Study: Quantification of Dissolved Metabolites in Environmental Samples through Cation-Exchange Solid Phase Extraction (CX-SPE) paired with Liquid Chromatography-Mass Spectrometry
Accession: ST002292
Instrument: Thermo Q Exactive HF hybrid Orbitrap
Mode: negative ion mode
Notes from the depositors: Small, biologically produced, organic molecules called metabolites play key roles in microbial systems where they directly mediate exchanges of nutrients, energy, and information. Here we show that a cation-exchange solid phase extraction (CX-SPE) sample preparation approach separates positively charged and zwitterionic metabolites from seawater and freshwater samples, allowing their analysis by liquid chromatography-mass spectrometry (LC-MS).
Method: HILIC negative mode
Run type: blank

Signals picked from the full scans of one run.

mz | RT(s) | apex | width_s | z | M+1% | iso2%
269.046 | 551 | 9.4e4 | 12 | - | - | -
94.997 | 551 | 5.3e4 | 62 | - | - | -
212.132 | 551 | 4.8e4 | 44 | - | - | -
93.008 | 552 | 1.6e5 | 13 | - | - | -
61.017 | 552 | 1.0e5 | 14 | - | - | -
228.089 | 552 | 7.6e4 | 9 | - | - | -
215.093 | 552 | 6.9e4 | 38 | - | - | -
199.074 | 552 | 5.1e4 | 17 | - | - | -
118.040 | 553 | 3.5e5 | 52 | - | - | -
122.035 | 553 | 3.1e5 | 8 | - | - | -
139.965 | 553 | 3.0e5 | 8 | - | - | -
199.007 | 553 | 2.6e5 | 6 | - | - | -
90.009 | 553 | 2.5e5 | 7 | - | - | -
135.067 | 553 | 1.9e5 | 11 | - | - | -
108.019 | 553 | 1.7e5 | 7 | - | - | -
200.094 | 553 | 1.4e5 | 11 | - | - | -
179.057 | 553 | 1.3e5 | 7 | - | - | -
160.062 | 553 | 1.2e5 | 6 | - | - | -
185.083 | 553 | 1.1e5 | 8 | - | - | -
63.991 | 553 | 9.4e4 | 11 | - | - | -
178.062 | 553 | 7.2e4 | 10 | - | - | -
158.072 | 553 | 6.9e4 | 18 | - | - | -
156.996 | 553 | 6.7e4 | 7 | - | - | -
112.998 | 553 | 6.6e4 | 8 | - | - | -
99.055 | 553 | 5.6e4 | 12 | - | - | -
205.073 | 553 | 5.2e4 | 7 | - | - | -
241.085 | 553 | 4.8e4 | 13 | - | - | -
193.073 | 553 | 4.8e4 | 26 | - | - | -
255.101 | 553 | 4.7e4 | 21 | - | - | -
227.105 | 553 | 4.3e4 | 23 | - | - | -
127.076 | 553 | 8.2e4 | 20 | - | - | -
127.050 | 553 | 7.0e4 | 15 | - | - | -
215.105 | 553 | 5.9e4 | 8 | - | - | -
201.089 | 553 | 4.5e4 | 27 | - | - | -
230.013 | 556 | 1.2e5 | 10 | - | - | -
132.029 | 557 | 1.7e5 | 12 | - | - | -
102.055 | 557 | 9.7e4 | 220 | - | - | -
61.009 | 557 | 5.3e4 | 26 | - | - | -
94.963 | 558 | 5.4e4 | 14 | - | - | -
176.997 | 559 | 1.5e5 | 9 | - | - | -
123.970 | 560 | 5.8e4 | 12 | - | - | -
94.040 | 561 | 6.7e4 | 5 | - | - | -
190.991 | 563 | 9.0e4 | 15 | - | - | -
192.103 | 564 | 6.2e4 | 13 | - | - | -
348.870 | 564 | 5.6e4 | 33 | - | - | -
381.204 | 564 | 5.6e4 | 11 | - | - | -
230.050 | 565 | 4.5e4 | 23 | - | - | -
93.044 | 567 | 1.4e5 | 10 | - | - | -
61.027 | 567 | 5.3e4 | 11 | - | - | -
125.096 | 567 | 4.2e4 | 15 | - | - | -
210.932 | 568 | 3.2e5 | 13 | - | - | -
288.910 | 568 | 1.4e5 | 13 | - | - | -
196.991 | 568 | 5.4e4 | 11 | - | - | -
136.862 | 568 | 4.6e4 | 34 | - | - | -
286.913 | 569 | 3.0e5 | 11 | - | - | -
177.981 | 569 | 1.8e5 | 8 | - | - | -
132.867 | 569 | 1.4e5 | 17 | - | - | -
196.065 | 569 | 1.4e5 | 15 | - | - | -
193.050 | 569 | 9.8e4 | 14 | - | - | -
209.934 | 569 | 8.5e4 | 11 | - | - | -
169.834 | 569 | 7.4e4 | 9 | - | - | -
149.060 | 569 | 6.6e4 | 32 | - | - | -
92.927 | 569 | 6.0e4 | 8 | - | - | -
167.836 | 569 | 5.9e4 | 10 | - | - | -
226.010 | 569 | 5.6e4 | 12 | - | - | -
268.902 | 569 | 4.9e4 | 9 | - | - | -
94.963 | 569 | 4.8e4 | 7 | - | - | -
96.969 | 569 | 1.7e5 | 11 | - | - | -
135.029 | 569 | 1.3e5 | 11 | - | - | -
224.013 | 569 | 1.1e5 | 15 | - | - | -
293.014 | 569 | 1.1e5 | 12 | - | - | -
119.946 | 569 | 7.5e4 | 8 | - | - | -
98.966 | 569 | 5.6e4 | 8 | - | - | -
134.894 | 569 | 4.9e4 | 13 | - | - | -
74.961 | 569 | 4.5e4 | 25 | - | - | -
287.912 | 570 | 4.7e4 | 15 | - | - | -
243.172 | 571 | 3.5e5 | 14 | 1 | 13 | -
197.020 | 571 | 1.5e5 | 11 | - | - | -
134.864 | 571 | 1.0e5 | 9 | - | - | -
125.899 | 571 | 8.7e4 | 46 | - | - | -
241.011 | 572 | 3.6e5 | 12 | 1 | 15 | -
122.035 | 572 | 2.2e5 | 4 | - | - | -
235.954 | 572 | 1.9e5 | 39 | - | - | -
346.873 | 572 | 8.8e4 | 33 | - | - | -
149.083 | 572 | 5.3e4 | 19 | - | - | -
200.002 | 573 | 2.1e5 | 7 | - | - | -
313.932 | 573 | 8.2e4 | 133 | - | - | -
146.002 | 573 | 5.8e4 | 15 | - | - | -
85.999 | 573 | 5.0e4 | 9 | - | - | -
273.077 | 573 | 4.6e4 | 21 | - | - | -
227.580 | 573 | 4.4e4 | 43 | - | - | -
286.037 | 573 | 4.3e4 | 8 | - | - | -
208.911 | 574 | 4.6e4 | 9 | - | - | -
112.971 | 575 | 7.9e4 | 9 | - | - | -
61.027 | 575 | 5.4e4 | 8 | - | - | -
178.073 | 575 | 4.2e4 | 10 | - | - | -
362.919 | 576 | 9.1e4 | 8 | - | - | -
142.939 | 576 | 5.6e4 | 8 | - | - | -
118.941 | 576 | 5.5e4 | 8 | - | - | -
291.992 | 576 | 4.9e4 | 7 | - | - | -
82.960 | 577 | 2.5e5 | 9 | - | - | -
79.956 | 577 | 2.4e5 | 15 | - | - | -
284.942 | 577 | 2.2e5 | 8 | - | - | -
143.034 | 577 | 1.4e5 | 23 | - | - | -
322.064 | 577 | 1.4e5 | 8 | - | - | -
102.946 | 577 | 9.1e4 | 8 | - | - | -
270.009 | 577 | 7.5e4 | 8 | - | - | -
302.998 | 577 | 4.8e4 | 7 | - | - | -
132.957 | 577 | 4.3e4 | 8 | - | - | -
139.965 | 578 | 1.8e5 | 24 | - | - | -
165.942 | 578 | 6.2e4 | 10 | - | - | -
195.953 | 578 | 5.8e4 | 7 | - | - | -
218.105 | 578 | 4.7e4 | 29 | - | - | -
206.015 | 578 | 4.6e4 | 9 | - | - | -
225.090 | 579 | 1.0e5 | 8 | - | - | -
180.038 | 580 | 5.4e4 | 14 | - | - | -
136.051 | 584 | 3.6e5 | 12 | - | - | -
135.044 | 584 | 2.4e5 | 14 | - | - | -
221.046 | 584 | 6.2e4 | 15 | - | - | -
61.003 | 584 | 6.6e4 | 8 | - | - | -
199.007 | 588 | 1.1e5 | 22 | - | - | -
215.997 | 588 | 8.7e4 | 17 | - | - | -
176.949 | 589 | 4.9e4 | 6 | - | - | -
99.044 | 590 | 5.1e4 | 44 | - | - | -
114.935 | 591 | 1.4e5 | 26 | - | - | -
98.971 | 591 | 8.3e4 | 8 | - | - | -
297.154 | 591 | 4.2e4 | 94 | - | - | -
121.029 | 593 | 3.0e5 | 62 | - | - | -
125.899 | 593 | 8.7e4 | 12 | - | - | -
182.994 | 593 | 7.0e4 | 9 | - | - | -
61.998 | 593 | 6.6e4 | 8 | - | - | -
122.035 | 594 | 3.6e5 | 6 | - | - | -
186.078 | 594 | 3.3e5 | 10 | 1 | 9 | -
147.067 | 594 | 2.9e5 | 21 | - | - | -
95.024 | 594 | 2.8e5 | 10 | - | - | -
108.019 | 594 | 2.5e5 | 5 | - | - | -
65.997 | 594 | 2.3e5 | 9 | - | - | -
138.067 | 594 | 2.3e5 | 10 | - | - | -
149.046 | 594 | 2.0e5 | 9 | - | - | -
177.078 | 594 | 1.8e5 | 8 | - | - | -
97.040 | 594 | 1.7e5 | 10 | - | - | -
108.056 | 594 | 1.6e5 | 36 | - | - | -
202.073 | 594 | 1.6e5 | 9 | - | - | -
134.072 | 594 | 1.4e5 | 5 | - | - | -
125.035 | 594 | 1.4e5 | 62 | - | - | -
161.083 | 594 | 1.2e5 | 6 | - | - | -
84.019 | 594 | 1.1e5 | 5 | - | - | -
135.056 | 594 | 1.1e5 | 9 | - | - | -
76.987 | 594 | 9.4e4 | 10 | - | - | -
158.047 | 594 | 8.9e4 | 8 | - | - | -
160.062 | 594 | 8.9e4 | 16 | - | - | -
104.024 | 594 | 8.9e4 | 6 | - | - | -
191.057 | 594 | 8.7e4 | 26 | - | - | -
94.004 | 594 | 8.5e4 | 11 | - | - | -
174.067 | 594 | 8.2e4 | 6 | - | - | -
146.055 | 594 | 7.6e4 | 5 | - | - | -
243.100 | 594 | 6.4e4 | 26 | - | - | -
61.036 | 594 | 5.8e4 | 21 | - | - | -
149.083 | 594 | 5.3e4 | 7 | - | - | -
122.071 | 594 | 5.1e4 | 26 | - | - | -
176.057 | 594 | 5.1e4 | 33 | - | - | -
207.089 | 594 | 5.1e4 | 29 | - | - | -
162.030 | 594 | 4.4e4 | 35 | - | - | -
155.046 | 594 | 4.3e4 | 14 | - | - | -
473.284 | 594 | 4.3e4 | 45 | - | - | -
155.036 | 594 | 4.2e4 | 11 | - | - | -
66.009 | 595 | 3.2e5 | 6 | - | - | -
110.035 | 595 | 2.9e5 | 10 | - | - | -
175.062 | 595 | 2.6e5 | 10 | - | - | -
107.024 | 595 | 2.4e5 | 10 | - | - | -
90.009 | 595 | 1.8e5 | 12 | - | - | -
144.056 | 595 | 1.8e5 | 6 | - | - | -
121.040 | 595 | 1.5e5 | 6 | - | - | -
190.073 | 595 | 1.4e5 | 11 | - | - | -
87.019 | 595 | 1.4e5 | 13 | - | - | -
160.051 | 595 | 1.3e5 | 5 | - | - | -
135.067 | 595 | 1.3e5 | 31 | - | - | -
116.024 | 595 | 1.1e5 | 6 | - | - | -
69.008 | 595 | 1.1e5 | 6 | - | - | -
216.089 | 595 | 1.1e5 | 6 | - | - | -
165.078 | 595 | 9.9e4 | 9 | - | - | -
146.035 | 595 | 9.2e4 | 6 | - | - | -
108.039 | 595 | 9.2e4 | 14 | - | - | -
162.078 | 595 | 9.0e4 | 9 | - | - | -
152.046 | 595 | 8.6e4 | 10 | - | - | -
174.078 | 595 | 7.8e4 | 21 | - | - | -
123.019 | 595 | 7.8e4 | 6 | - | - | -
150.030 | 595 | 7.2e4 | 6 | - | - | -
76.003 | 595 | 6.4e4 | 20 | - | - | -
237.090 | 595 | 6.3e4 | 25 | - | - | -
193.073 | 595 | 6.3e4 | 8 | - | - | -
188.057 | 595 | 6.2e4 | 14 | - | - | -
137.046 | 595 | 6.1e4 | 6 | - | - | -
151.062 | 595 | 6.1e4 | 26 | - | - | -
188.094 | 595 | 5.3e4 | 9 | - | - | -
132.020 | 595 | 4.9e4 | 34 | - | - | -
218.068 | 595 | 4.5e4 | 43 | - | - | -
227.579 | 595 | 4.2e4 | 12 | - | - | -
78.966 | 597 | 2.4e5 | 192 | - | - | -
123.901 | 597 | 2.2e5 | 363 | - | - | -
257.940 | 597 | 6.6e4 | 10 | - | - | -
193.050 | 598 | 7.7e4 | 15 | - | - | -
113.060 | 598 | 5.4e4 | 27 | - | - | -
118.014 | 600 | 1.4e5 | 9 | - | - | -
135.029 | 600 | 9.7e4 | 28 | - | - | -
216.993 | 600 | 7.7e4 | 11 | - | - | -
94.997 | 600 | 5.4e4 | 27 | - | - | -
167.053 | 601 | 1.2e5 | 12 | - | - | -
127.025 | 601 | 5.9e4 | 8 | - | - | -
212.132 | 601 | 5.6e4 | 53 | - | - | -
163.040 | 601 | 4.7e4 | 16 | - | - | -
61.006 | 601 | 4.4e4 | 9 | - | - | -
270.996 | 601 | 2.4e5 | 12 | - | - | -
61.017 | 601 | 1.1e5 | 22 | - | - | -
61.027 | 601 | 4.7e4 | 19 | - | - | -
195.016 | 603 | 1.4e5 | 9 | - | - | -
207.030 | 603 | 1.1e5 | 10 | - | - | -
203.093 | 603 | 7.9e4 | 48 | - | - | -
95.984 | 603 | 4.2e4 | 14 | - | - | -
210.060 | 604 | 1.1e5 | 28 | - | - | -
205.073 | 604 | 6.5e4 | 20 | - | - | -
158.035 | 604 | 4.9e4 | 33 | - | - | -
93.008 | 605 | 1.8e5 | 9 | - | - | -
198.008 | 605 | 5.0e4 | 8 | - | - | -
79.029 | 605 | 4.7e4 | 37 | - | - | -
196.065 | 606 | 7.4e4 | 16 | - | - | -
61.998 | 606 | 6.8e4 | 11 | - | - | -
209.024 | 609 | 4.4e4 | 22 | - | - | -
537.214 | 609 | 4.2e4 | 24 | - | - | -
122.024 | 609 | 4.2e4 | 29 | - | - | -
61.003 | 611 | 1.2e5 | 4 | - | - | -
288.910 | 611 | 1.1e5 | 95 | - | - | -
125.899 | 611 | 1.0e5 | 27 | - | - | -
184.001 | 611 | 7.0e4 | 14 | - | - | -
155.036 | 611 | 5.7e4 | 21 | - | - | -
98.966 | 611 | 4.7e4 | 41 | - | - | -
250.145 | 611 | 4.2e4 | 46 | - | - | -
158.054 | 611 | 4.1e4 | 28 | - | - | -
312.012 | 612 | 1.7e5 | 123 | - | - | -
167.053 | 612 | 9.5e4 | 26 | - | - | -
210.008 | 612 | 7.1e4 | 8 | - | - | -
94.963 | 612 | 5.2e4 | 45 | - | - | -
229.018 | 612 | 4.6e4 | 12 | - | - | -
127.896 | 612 | 4.6e4 | 22 | - | - | -
268.902 | 612 | 4.3e4 | 125 | - | - | -
95.060 | 614 | 5.6e4 | 7 | - | - | -
184.007 | 614 | 4.7e4 | 91 | - | - | -
61.115 | 615 | 1.9e5 | 14 | - | - | -
212.020 | 615 | 6.1e4 | 24 | - | - | -
227.576 | 615 | 6.1e4 | 83 | - | - | -
94.997 | 615 | 5.9e4 | 31 | - | - | -
122.071 | 615 | 5.8e4 | 26 | - | - | -
92.033 | 615 | 5.4e4 | 25 | - | - | -
203.031 | 615 | 4.5e4 | 12 | - | - | -
283.629 | 615 | 4.5e4 | 308 | - | - | -
132.029 | 615 | 4.3e4 | 32 | - | - | -
196.025 | 615 | 4.2e4 | 15 | - | - | -
112.014 | 615 | 4.2e4 | 55 | - | - | -
144.056 | 616 | 2.1e5 | 24 | - | - | -
172.062 | 616 | 1.8e5 | 7 | - | - | -
210.079 | 616 | 1.4e5 | 6 | - | - | -
134.072 | 616 | 1.4e5 | 31 | - | - | -
201.077 | 616 | 1.3e5 | 97 | - | - | -
183.067 | 616 | 1.2e5 | 12 | - | - | -
119.061 | 616 | 1.2e5 | 9 | - | - | -
133.040 | 616 | 1.1e5 | 73 | - | - | -
89.014 | 616 | 1.1e5 | 7 | - | - | -
191.094 | 616 | 9.3e4 | 14 | - | - | -
164.046 | 616 | 8.9e4 | 9 | - | - | -
133.059 | 616 | 8.8e4 | 24 | - | - | -
164.082 | 616 | 7.6e4 | 8 | - | - | -
127.050 | 616 | 7.4e4 | 35 | - | - | -
120.019 | 616 | 7.1e4 | 8 | - | - | -
142.040 | 616 | 6.7e4 | 7 | - | - | -
154.062 | 616 | 6.5e4 | 45 | - | - | -
241.085 | 616 | 6.3e4 | 17 | - | - | -
229.029 | 616 | 6.3e4 | 27 | - | - | -
199.062 | 616 | 6.0e4 | 35 | - | - | -
227.105 | 616 | 5.8e4 | 22 | - | - | -
230.105 | 616 | 5.8e4 | 6 | - | - | -
229.072 | 616 | 5.4e4 | 19 | - | - | -
117.045 | 616 | 4.9e4 | 12 | - | - | -
149.054 | 616 | 4.7e4 | 33 | - | - | -
201.089 | 616 | 4.6e4 | 36 | - | - | -
232.084 | 616 | 4.5e4 | 9 | - | - | -
218.069 | 616 | 4.4e4 | 10 | - | - | -
240.089 | 616 | 4.2e4 | 33 | - | - | -
215.997 | 617 | 4.4e4 | 11 | - | - | -
118.050 | 617 | 4.4e4 | 60 | - | - | -
173.082 | 618 | 3.0e5 | 10 | - | - | -
217.997 | 618 | 1.3e5 | 11 | - | - | -
114.935 | 618 | 1.2e5 | 8 | - | - | -
84.044 | 618 | 4.3e4 | 22 | - | - | -
177.992 | 619 | 7.5e4 | 13 | - | - | -
204.089 | 619 | 7.1e4 | 8 | - | - | -
223.074 | 619 | 5.8e4 | 9 | - | - | -
251.995 | 620 | 1.2e5 | 11 | - | - | -
163.040 | 620 | 8.0e4 | 9 | - | - | -
441.102 | 620 | 6.7e4 | 9 | - | - | -
291.988 | 620 | 4.6e4 | 8 | - | - | -
166.014 | 621 | 2.1e5 | 8 | - | - | -
207.030 | 621 | 2.0e5 | 9 | - | - | -
206.015 | 621 | 1.8e5 | 13 | - | - | -
184.991 | 621 | 9.6e4 | 14 | - | - | -
210.497 | 621 | 7.7e4 | 14 | - | - | -
147.045 | 621 | 1.3e5 | 10 | - | - | -
122.035 | 623 | 2.3e5 | 6 | - | - | -
114.935 | 623 | 1.1e5 | 6 | - | - | -
94.029 | 624 | 1.1e5 | 54 | - | - | -
191.035 | 624 | 1.0e5 | 11 | - | - | -
190.499 | 624 | 4.5e4 | 12 | - | - | -
61.027 | 626 | 6.3e4 | 15 | - | - | -
199.963 | 626 | 5.1e4 | 10 | - | - | -
179.977 | 626 | 4.7e4 | 8 | - | - | -
61.002 | 627 | 1.9e5 | 5 | - | - | -
114.935 | 627 | 1.2e5 | 12 | - | - | -
203.002 | 627 | 1.1e5 | 11 | - | - | -
202.018 | 628 | 6.6e4 | 13 | - | - | -
271.040 | 628 | 4.8e4 | 8 | - | - | -
179.997 | 629 | 1.3e5 | 9 | - | - | -
196.065 | 629 | 5.6e4 | 15 | - | - | -
93.034 | 630 | 2.7e5 | 18 | 1 | 9 | -
125.899 | 630 | 9.7e4 | 90 | - | - | -
196.002 | 630 | 5.7e4 | 15 | - | - | -
94.963 | 630 | 5.7e4 | 34 | - | - | -
95.984 | 630 | 4.3e4 | 15 | - | - | -
205.997 | 632 | 1.5e5 | 12 | - | - | -
202.499 | 632 | 1.2e5 | 14 | - | - | -
128.034 | 632 | 6.7e4 | 30 | - | - | -
76.003 | 632 | 5.9e4 | 29 | - | - | -
213.010 | 633 | 5.5e4 | 11 | - | - | -
168.025 | 633 | 4.2e4 | 8 | - | - | -
156.056 | 634 | 8.3e4 | 22 | - | - | -
127.025 | 634 | 5.8e4 | 13 | - | - | -
200.002 | 635 | 1.0e5 | 4 | - | - | -
139.965 | 635 | 8.8e4 | 9 | - | - | -
97.971 | 635 | 6.7e4 | 9 | - | - | -
79.956 | 636 | 2.3e5 | 72 | - | - | -
122.002 | 636 | 7.0e4 | 11 | - | - | -
201.015 | 637 | 9.2e4 | 13 | - | - | -
221.024 | 637 | 8.9e4 | 10 | - | - | -
215.056 | 637 | 5.8e4 | 73 | - | - | -
307.065 | 637 | 4.2e4 | 8 | - | - | -
77.969 | 638 | 2.4e5 | 425 | - | - | -
202.002 | 638 | 1.3e5 | 16 | - | - | -
94.962 | 638 | 5.0e4 | 46 | - | - | -
61.004 | 638 | 4.8e4 | 10 | - | - | -
85.028 | 639 | 2.9e5 | 20 | - | - | -
195.030 | 639 | 9.5e4 | 12 | - | - | -
182.021 | 639 | 4.1e4 | 12 | - | - | -
211.997 | 640 | 7.7e4 | 16 | - | - | -
61.036 | 640 | 5.8e4 | 31 | - | - | -
61.027 | 640 | 4.8e4 | 14 | - | - | -
257.013 | 640 | 4.4e4 | 11 | - | - | -
198.989 | 641 | 1.8e5 | 18 | 2 | 24 | -
210.004 | 641 | 8.5e4 | 10 | - | - | -
229.018 | 641 | 4.4e4 | 10 | - | - | -
114.935 | 642 | 1.3e5 | 7 | - | - | -
165.040 | 642 | 9.6e4 | 46 | - | - | -
167.053 | 643 | 7.1e4 | 17 | - | - | -
254.997 | 648 | 4.4e4 | 12 | - | - | -
223.003 | 649 | 1.5e5 | 11 | - | - | -
155.009 | 650 | 1.5e5 | 10 | - | - | -
155.036 | 651 | 4.6e4 | 13 | - | - | -
114.935 | 653 | 1.1e5 | 8 | - | - | -
135.044 | 653 | 8.2e4 | 12 | - | - | -
179.035 | 653 | 7.1e4 | 9 | - | - | -
61.998 | 654 | 7.0e4 | 40 | - | - | -
94.997 | 654 | 6.2e4 | 49 | - | - | -
167.053 | 655 | 5.2e4 | 7 | - | - | -
154.989 | 655 | 4.1e4 | 8 | - | - | -
136.936 | 657 | 6.3e4 | 131 | - | - | -
139.965 | 658 | 9.6e4 | 5 | - | - | -
61.027 | 658 | 6.3e4 | 16 | - | - | -
226.000 | 659 | 1.2e5 | 13 | - | - | -
79.029 | 659 | 6.4e4 | 23 | - | - | -
123.067 | 659 | 4.3e4 | 7 | - | - | -
167.053 | 660 | 5.3e4 | 12 | - | - | -
183.004 | 660 | 5.3e4 | 9 | - | - | -
135.030 | 660 | 4.9e4 | 14 | - | - | -
71.013 | 661 | 2.4e5 | 15 | - | - | -
227.578 | 661 | 4.5e4 | 6 | - | - | -
61.017 | 662 | 1.1e5 | 19 | - | - | -
61.998 | 662 | 7.7e4 | 5 | - | - | -
76.003 | 662 | 7.0e4 | 16 | - | - | -
76.987 | 662 | 5.9e4 | 23 | - | - | -
88.039 | 662 | 4.2e4 | 15 | - | - | -
159.067 | 663 | 3.2e5 | 7 | - | - | -
90.009 | 663 | 2.3e5 | 16 | - | - | -
107.024 | 663 | 2.1e5 | 19 | - | - | -
144.056 | 663 | 1.9e5 | 6 | - | - | -
65.997 | 663 | 1.8e5 | 11 | - | - | -
116.024 | 663 | 1.3e5 | 28 | - | - | -
146.035 | 663 | 1.3e5 | 5 | - | - | -
225.090 | 663 | 1.0e5 | 7 | - | - | -
108.039 | 663 | 1.0e5 | 6 | - | - | -
158.047 | 663 | 8.8e4 | 14 | - | - | -
161.083 | 663 | 8.6e4 | 6 | - | - | -
162.078 | 663 | 7.5e4 | 10 | - | - | -
188.058 | 663 | 7.0e4 | 11 | - | - | -
